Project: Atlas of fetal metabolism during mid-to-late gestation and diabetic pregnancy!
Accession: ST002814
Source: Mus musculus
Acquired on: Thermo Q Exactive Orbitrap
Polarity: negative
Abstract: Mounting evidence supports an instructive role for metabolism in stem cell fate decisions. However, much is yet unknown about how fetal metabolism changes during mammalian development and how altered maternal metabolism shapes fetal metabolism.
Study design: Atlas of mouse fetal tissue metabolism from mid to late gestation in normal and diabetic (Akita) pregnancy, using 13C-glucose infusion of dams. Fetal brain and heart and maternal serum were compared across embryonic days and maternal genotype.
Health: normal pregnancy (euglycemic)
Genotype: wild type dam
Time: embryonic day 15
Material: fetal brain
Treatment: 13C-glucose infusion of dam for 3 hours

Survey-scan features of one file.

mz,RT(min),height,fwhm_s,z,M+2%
121.5720,1.49,3.7e4,14,-,-
79.9555,1.49,3.7e4,62,-,-
738.4916,1.54,1.9e5,32,1,-
384.3112,1.54,1.8e5,26,1,-
91.1760,1.54,1.6e5,38,-,-
796.5530,1.54,1.5e5,35,1,-
88.1728,1.54,1.2e5,20,-,-
267.0919,1.54,1.2e5,17,-,-
182.8988,1.54,1.1e5,29,-,-
305.2477,1.54,1.1e5,23,-,-
358.2414,1.54,1.0e5,20,-,-
255.2883,1.54,9.3e4,20,-,-
295.1231,1.54,8.6e4,17,-,-
256.1263,1.54,7.8e4,12,-,-
196.1331,1.54,7.1e4,23,-,-
485.4323,1.54,6.9e4,20,-,-
70.8159,1.54,6.5e4,23,-,-
84.9464,1.54,6.1e4,26,-,-
359.1443,1.54,6.1e4,29,-,-
341.1778,1.54,6.0e4,17,-,-
267.2324,1.54,6.0e4,14,-,-
91.1744,1.54,5.7e4,26,-,-
227.1789,1.54,5.1e4,12,-,-
806.5541,1.54,4.8e4,32,-,-
227.2247,1.54,4.4e4,14,-,-
309.1730,1.54,3.2e4,17,-,-
299.2586,1.59,2.0e5,17,-,-
401.2898,1.59,1.7e5,23,-,-
336.3265,1.59,1.7e5,29,-,-
298.2379,1.59,1.7e5,20,-,-
280.2009,1.59,1.5e5,23,-,-
342.2468,1.59,1.5e5,20,1,-
326.2691,1.59,1.4e5,26,-,-
893.5729,1.59,1.3e5,35,-,-
400.3055,1.59,1.3e5,20,-,-
197.1535,1.59,9.7e4,18,-,-
329.2481,1.59,9.5e4,17,-,-
293.1767,1.59,9.2e4,32,-,-
313.0780,1.59,8.8e4,26,-,-
371.2796,1.59,7.2e4,26,-,-
88.0598,1.59,7.2e4,32,-,-
269.0893,1.59,6.9e4,12,-,-
403.1883,1.59,6.6e4,15,-,-
279.2439,1.59,6.1e4,18,-,-
671.4586,1.59,5.8e4,29,-,-
311.2221,1.59,5.7e4,20,-,-
341.2694,1.59,5.7e4,26,-,-
428.2062,1.59,4.6e4,23,-,-
564.3432,1.59,4.4e4,17,-,-
321.1730,1.59,3.9e4,17,-,-
184.8931,1.59,3.7e4,57,-,-
255.1222,1.64,2.1e5,26,-,-
271.2272,1.64,1.8e5,17,-,-
70.0660,1.64,1.7e5,23,-,-
269.1391,1.64,1.6e5,23,-,-
340.2483,1.64,1.5e5,23,-,-
248.0795,1.64,1.4e5,17,-,-
99.0801,1.64,1.4e5,18,-,-
294.2429,1.64,1.3e5,20,-,-
310.3111,1.64,1.2e5,23,-,-
599.3187,1.64,1.2e5,23,-,-
281.2181,1.64,1.1e5,20,-,-
276.2328,1.64,9.9e4,20,-,-
270.2073,1.64,9.1e4,18,-,-
283.1916,1.64,9.0e4,26,-,-
778.5592,1.64,8.2e4,32,-,-
412.1883,1.64,7.7e4,23,-,-
227.2480,1.64,7.4e4,14,-,-
341.2801,1.64,6.7e4,26,-,-
763.5587,1.64,6.6e4,35,-,-
322.2382,1.64,6.1e4,17,-,-
528.3082,1.64,5.9e4,18,-,-
227.1559,1.64,5.6e4,15,-,-
257.2119,1.64,5.6e4,12,-,-
243.1960,1.64,5.3e4,15,-,-
291.1240,1.64,5.2e4,20,-,-
421.1545,1.64,5.0e4,18,-,-
249.1489,1.64,4.6e4,33,-,-
239.1285,1.64,4.5e4,29,-,-
70.3169,1.64,3.5e4,14,-,-
265.1074,1.69,1.9e5,20,-,-
211.1329,1.69,1.7e5,15,-,-
253.1440,1.69,1.6e5,18,-,-
283.3883,1.69,1.6e5,23,-,-
182.9370,1.69,1.2e5,39,-,-
401.1595,1.69,1.1e5,18,-,-
308.2226,1.69,1.1e5,21,-,-
244.1370,1.69,9.7e4,15,-,-
281.2135,1.69,9.3e4,20,-,-
227.2431,1.69,8.4e4,17,-,-
464.3133,1.69,8.4e4,21,-,-
619.2872,1.69,7.9e4,21,-,-
241.1802,1.69,7.9e4,12,-,-
568.2667,1.69,6.5e4,20,-,-
280.2250,1.69,6.4e4,18,-,-
286.2735,1.69,6.2e4,32,-,-
285.2063,1.69,6.0e4,18,-,-
278.3705,1.69,5.9e4,20,-,-
256.1898,1.69,5.4e4,15,-,-
255.1976,1.69,3.8e4,26,-,-
125.0958,1.69,3.7e4,21,-,-
312.2983,1.69,3.4e4,20,-,-
500.2767,1.74,2.1e5,26,1,-
478.2924,1.74,1.9e5,24,1,-
283.2095,1.74,1.7e5,26,-,-
280.3259,1.74,1.3e5,20,-,-
524.2980,1.74,1.2e5,23,-,-
198.1854,1.74,1.1e5,15,-,-
580.3241,1.74,9.8e4,21,-,-
213.1487,1.74,8.4e4,12,-,-
326.2331,1.74,8.1e4,18,-,-
721.3971,1.74,7.2e4,21,-,-
776.5459,1.74,6.0e4,38,-,-
522.2824,1.74,5.3e4,20,-,-
450.2618,1.74,5.1e4,15,-,-
184.9319,1.74,4.4e4,73,-,-
155.1064,1.79,1.8e5,21,-,-
343.1906,1.79,1.8e5,21,-,-
270.1162,1.79,1.7e5,12,-,-
554.3077,1.79,1.4e5,18,-,-
409.2348,1.79,1.2e5,18,-,-
462.2982,1.79,9.6e4,24,-,-
604.3241,1.79,7.2e4,18,-,-
169.1221,1.79,6.9e4,27,-,-
199.1332,1.79,6.1e4,27,-,-
897.6008,1.79,5.1e4,48,-,-
467.1591,1.83,2.1e5,12,-,-
242.1755,1.83,1.9e5,12,-,-
436.2822,1.83,1.9e5,24,1,-
185.1171,1.83,1.6e5,18,-,-
528.2920,1.83,1.6e5,15,-,-
141.0907,1.83,1.1e5,27,-,-
143.0700,1.83,8.3e4,52,-,-
460.3270,1.83,6.6e4,21,-,-
143.1513,1.83,6.3e4,12,-,-
143.1248,1.83,5.7e4,12,-,-
99.0437,1.83,5.1e4,24,-,-
540.3295,1.83,4.2e4,15,-,-
229.1438,1.83,3.5e4,18,-,-
232.0682,1.88,1.6e5,12,-,-
246.0799,1.88,1.2e5,18,-,-
170.1174,1.88,1.1e5,33,-,-
345.2062,1.88,1.1e5,15,-,-
465.1434,1.88,1.0e5,12,-,-
156.0264,1.88,8.4e4,12,-,-
257.1388,1.88,6.3e4,21,-,-
227.1756,1.93,2.1e5,21,-,-
171.1014,1.93,2.0e5,21,-,-
201.1122,1.93,1.4e5,18,-,-
313.1188,1.93,8.5e4,12,-,-
213.1600,1.93,7.5e4,9,-,-
145.1221,1.93,7.4e4,9,-,-
213.1122,1.93,7.1e4,21,-,-
197.0809,1.93,5.9e4,12,-,-
155.0700,1.93,5.1e4,39,-,-
283.2144,1.93,4.9e4,25,-,-
241.1074,1.93,4.3e4,18,-,-
157.0857,1.98,2.2e5,12,-,-
188.0376,1.98,2.0e5,9,-,-
189.1121,1.98,2.0e5,12,-,-
145.0856,1.98,1.7e5,12,-,-
280.2153,1.98,1.4e5,15,-,-
172.1331,1.98,1.1e5,9,-,-
163.0154,1.98,1.1e5,9,-,-
187.0964,1.98,1.1e5,21,-,-
169.0859,1.98,1.0e5,15,-,-
175.0964,1.98,9.2e4,9,-,-
233.1022,1.98,8.5e4,12,-,-
127.0750,1.98,8.5e4,12,-,-
243.1230,1.98,8.4e4,24,-,-
182.9547,1.98,8.2e4,69,-,-
378.2404,1.98,8.1e4,9,-,-
218.0484,1.98,8.1e4,9,-,-
185.0807,1.98,7.5e4,36,-,-
903.9632,1.98,7.5e4,15,-,-
255.1896,1.98,6.6e4,12,-,-
917.4763,1.98,6.1e4,15,-,-
363.2167,1.98,5.9e4,18,-,-
205.1072,1.98,5.9e4,12,-,-
227.0917,1.98,5.6e4,25,-,-
217.1072,1.98,5.1e4,22,-,-
152.0703,1.98,5.0e4,9,-,-
213.0762,1.98,5.0e4,18,-,-
245.1388,1.98,4.7e4,24,-,-
203.0916,1.98,3.9e4,54,-,-
216.1232,1.98,3.2e4,25,-,-
229.1073,1.98,2.9e4,28,-,-
254.6972,2.03,2.1e5,9,-,-
199.0060,2.03,2.0e5,25,-,-
182.8965,2.03,1.0e5,51,-,-
248.0954,2.03,9.8e4,16,-,-
241.1438,2.03,9.3e4,33,-,-
173.0807,2.03,8.5e4,38,-,-
299.1130,2.03,7.4e4,16,-,-
226.1076,2.03,6.9e4,25,-,-
200.1281,2.03,6.7e4,25,-,-
372.1784,2.03,5.6e4,13,-,-
215.0915,2.03,5.6e4,47,-,-
201.0758,2.03,5.3e4,82,-,-
226.9871,2.03,4.8e4,13,-,-
170.0810,2.03,3.9e4,78,-,-
165.0545,2.08,1.6e5,26,-,-
140.0703,2.08,8.0e4,112,-,-
156.0653,2.08,4.5e4,87,-,-
227.1393,2.08,4.2e4,32,-,-
243.0866,2.08,2.7e4,45,-,-
137.0230,2.08,2.3e4,41,-,-
145.0493,2.14,1.0e5,57,-,-
113.0229,2.14,6.1e4,48,-,-
184.9871,2.14,3.8e4,41,-,-
166.0764,2.14,3.1e4,19,-,-
876.5205,2.14,2.5e4,35,-,-
179.0104,2.19,2.0e5,22,-,-
191.1017,2.19,8.6e4,35,-,-
242.0064,2.19,5.5e4,19,-,-
206.0213,2.19,3.6e4,19,-,-
103.0750,2.19,3.5e4,22,-,-
665.3004,2.19,3.0e4,13,-,-
102.0627,2.19,2.8e4,124,-,-
249.0874,2.19,2.2e4,41,-,-
91.0206,2.24,1.4e5,29,-,-
158.0809,2.24,9.6e4,51,-,-
182.9297,2.24,4.3e4,145,-,-
126.0006,2.24,2.9e4,35,-,-
151.0387,2.24,2.4e4,29,-,-
186.1123,2.30,1.1e5,57,-,-
206.1386,2.30,2.3e4,29,-,-
171.1126,2.30,2.1e4,32,-,-
121.0118,2.35,1.6e5,19,-,-
296.0816,2.35,1.0e5,35,1,-
116.9271,2.35,9.1e4,13,-,-
201.1235,2.35,1.9e4,41,-,-
121.0135,2.40,1.6e5,19,-,-
121.0434,2.40,1.4e5,25,-,-
149.0264,2.40,6.5e4,38,-,-
139.0057,2.40,3.6e4,108,-,-
127.0499,2.40,2.6e4,42,-,-
121.0084,2.40,2.5e4,25,-,-
77.0381,2.46,5.2e4,32,-,-
275.1031,2.46,2.9e4,38,-,-
200.0378,2.46,2.8e4,41,-,-
120.9915,2.51,1.6e5,19,1,-
121.0419,2.51,1.1e5,54,-,-
241.0822,2.51,1.0e5,35,1,-
188.9853,2.51,6.8e4,16,-,-
121.0339,2.51,6.6e4,32,-,-
121.0203,2.51,5.6e4,25,-,-
257.0771,2.51,3.7e4,32,-,-
173.0442,2.51,2.5e4,133,-,-
105.0542,2.51,2.4e4,121,-,-
411.1873,2.51,2.0e4,29,-,-
80.0103,2.51,1.3e4,114,-,-
171.0763,2.51,1.3e4,38,-,-
121.0317,2.56,1.0e5,16,-,-
182.8993,2.56,8.4e4,35,-,-
121.0465,2.56,6.9e4,38,-,-
232.1182,2.56,5.7e4,54,-,-
121.0180,2.56,4.6e4,29,-,-
121.0370,2.56,4.5e4,22,-,-
121.0353,2.56,3.4e4,32,-,-
304.0780,2.56,3.4e4,32,-,-
277.0591,2.56,2.7e4,25,-,-
154.9972,2.56,2.4e4,19,-,-
132.8664,2.56,2.4e4,54,-,-
165.9979,2.56,2.2e4,38,-,-
188.0339,2.56,2.0e4,41,-,-
121.0388,2.62,1.4e5,26,-,-
146.0268,2.62,7.1e4,41,-,-
184.9668,2.62,5.5e4,133,-,-
130.9297,2.62,4.0e4,51,-,-
105.9346,2.62,3.6e4,60,-,-
114.9350,2.62,2.3e4,51,-,-
272.0182,2.62,2.3e4,86,-,-
182.9795,2.62,2.2e4,38,-,-
132.9279,2.62,1.6e4,35,-,-
237.0906,2.67,1.1e5,61,-,-
126.0547,2.67,1.6e4,64,-,-
151.0499,2.72,2.0e5,29,1,-
183.0291,2.72,1.2e5,22,-,-
206.0457,2.72,1.1e5,136,-,-
250.0360,2.72,9.5e4,136,-,-
98.9476,2.72,7.7e4,9,-,-
210.0067,2.72,7.0e4,32,-,-
242.9820,2.72,6.7e4,44,-,-
377.1411,2.72,3.9e4,146,-,-
188.9383,2.72,3.7e4,83,-,-
166.1096,2.72,3.0e4,63,-,-
140.9768,2.72,2.7e4,92,-,-
166.9561,2.72,2.4e4,133,-,-
138.9861,2.72,1.9e4,111,-,-
215.0463,2.72,1.9e4,105,-,-
312.0105,2.72,1.8e4,79,-,-
357.0608,2.72,1.7e4,41,-,-
276.0541,2.72,1.6e4,25,-,-
229.1437,2.72,1.3e4,35,-,-
268.0705,2.72,1.3e4,86,-,-
194.0117,2.77,1.8e5,35,1,-
120.9921,2.77,1.2e5,32,-,-
147.0649,2.77,3.8e4,38,-,-
174.0219,2.77,2.7e4,48,-,-
197.0218,2.77,2.6e4,29,-,-
156.9419,2.77,2.2e4,83,-,-
161.0807,2.77,1.8e4,70,-,-
137.9853,2.77,1.6e4,95,-,-
224.0920,2.77,1.2e4,73,-,-
144.0111,2.83,8.6e4,44,-,-
144.0652,2.83,6.0e4,48,-,-
231.1342,2.83,3.2e4,51,-,-
184.9512,2.83,2.9e4,86,-,-
361.0452,2.83,2.6e4,48,-,-
199.0171,2.83,2.0e4,29,-,-
209.0896,2.83,1.3e4,44,-,-
206.9489,2.83,1.3e4,67,-,-
228.9310,2.83,1.2e4,54,-,-
87.0437,2.88,2.2e5,64,1,-
113.0342,2.88,1.0e5,29,-,-
191.0813,2.88,4.8e4,38,-,-
174.0761,2.88,3.9e4,64,-,-
187.1075,2.88,2.8e4,67,-,-
137.0342,2.88,2.3e4,92,-,-
204.0325,2.88,1.4e4,57,-,-
284.1245,2.88,1.1e4,26,-,-
232.1457,2.88,1.1e4,16,-,-
177.0215,2.93,1.3e5,32,1,-
100.0212,2.93,6.3e4,44,-,-
160.0965,2.93,3.0e4,54,-,-
230.1388,2.93,2.3e4,48,-,-
166.0602,2.93,1.9e4,67,-,-
284.0882,2.93,1.8e4,32,-,-
145.0241,2.93,1.5e4,29,-,-
151.0057,2.93,1.4e4,44,-,-
192.0324,2.99,1.1e5,38,1,-
138.0547,2.99,2.6e4,48,-,-
152.0451,2.99,2.4e4,45,-,-
114.0546,2.99,2.4e4,127,-,-
195.0426,2.99,2.3e4,35,-,-
119.0700,2.99,2.1e4,29,-,-
174.9534,2.99,1.7e4,98,-,-
227.0664,3.04,1.1e5,29,1,-
217.1184,3.04,6.6e4,44,-,-
290.0624,3.04,4.6e4,25,-,-
263.0434,3.04,3.3e4,19,-,-
343.0626,3.04,3.0e4,70,-,-
397.1718,3.04,2.3e4,16,-,-
89.0504,3.04,2.0e4,41,-,-
161.0077,3.04,1.9e4,22,-,-
320.8947,3.04,1.7e4,76,-,-
74.9924,3.04,1.5e4,102,-,-
208.9337,3.04,1.3e4,54,-,-
277.1188,3.04,1.3e4,48,-,-
188.1556,3.04,1.3e4,19,-,-
182.9911,3.09,1.0e5,51,-,-
255.0882,3.09,3.6e4,45,-,-
120.9941,3.09,3.3e4,13,-,-
111.0068,3.09,3.2e4,51,-,-
133.9904,3.09,3.0e4,35,-,-
290.0287,3.09,2.9e4,83,-,-
292.1397,3.09,2.7e4,48,-,-
197.9622,3.09,2.6e4,22,-,-
210.0433,3.09,2.1e4,35,-,-
255.0471,3.09,2.0e4,32,-,-
310.1151,3.09,1.8e4,45,-,-
167.0449,3.09,1.8e4,51,-,-
217.0028,3.15,1.1e5,41,-,-
182.9551,3.15,8.9e4,114,-,-
158.0446,3.15,6.5e4,41,-,-
122.9661,3.15,6.3e4,136,-,-
218.9999,3.15,3.5e4,35,-,-
281.0887,3.15,3.5e4,32,-,-
149.0455,3.15,3.0e4,38,-,-
186.1489,3.15,2.8e4,48,-,-
136.9978,3.15,2.1e4,13,-,-
314.1350,3.15,1.7e4,54,-,-
138.9401,3.15,1.7e4,89,-,-
204.9124,3.15,1.6e4,76,-,-
160.9481,3.15,1.5e4,96,-,-
140.9642,3.15,1.4e4,80,-,-
219.0867,3.15,1.2e4,73,-,-
222.0763,3.20,3.3e4,45,-,-
215.1028,3.20,2.6e4,51,-,-
255.0971,3.20,2.4e4,48,-,-
197.9568,3.20,2.0e4,209,-,-
160.0238,3.20,1.4e4,95,-,-
226.0476,3.20,1.2e4,29,-,-
103.9975,3.25,1.6e5,439,-,-
252.0870,3.25,8.3e4,51,1,-
446.1769,3.25,6.2e4,32,1,-
254.0795,3.25,4.6e4,38,-,-
184.8946,3.25,3.3e4,86,-,-
136.9899,3.25,1.9e4,35,-,-
116.0420,3.25,1.2e4,22,-,-
218.0656,3.30,6.0e4,19,-,-
182.0451,3.30,3.1e4,35,-,-
261.0432,3.30,2.9e4,41,-,-
186.0394,3.30,2.0e4,29,-,-
322.1069,3.30,2.0e4,22,-,-
256.0768,3.30,1.8e4,32,-,-
103.0500,3.30,1.8e4,51,-,-
103.0108,3.30,1.8e4,25,-,-
436.1133,3.30,1.8e4,25,-,-
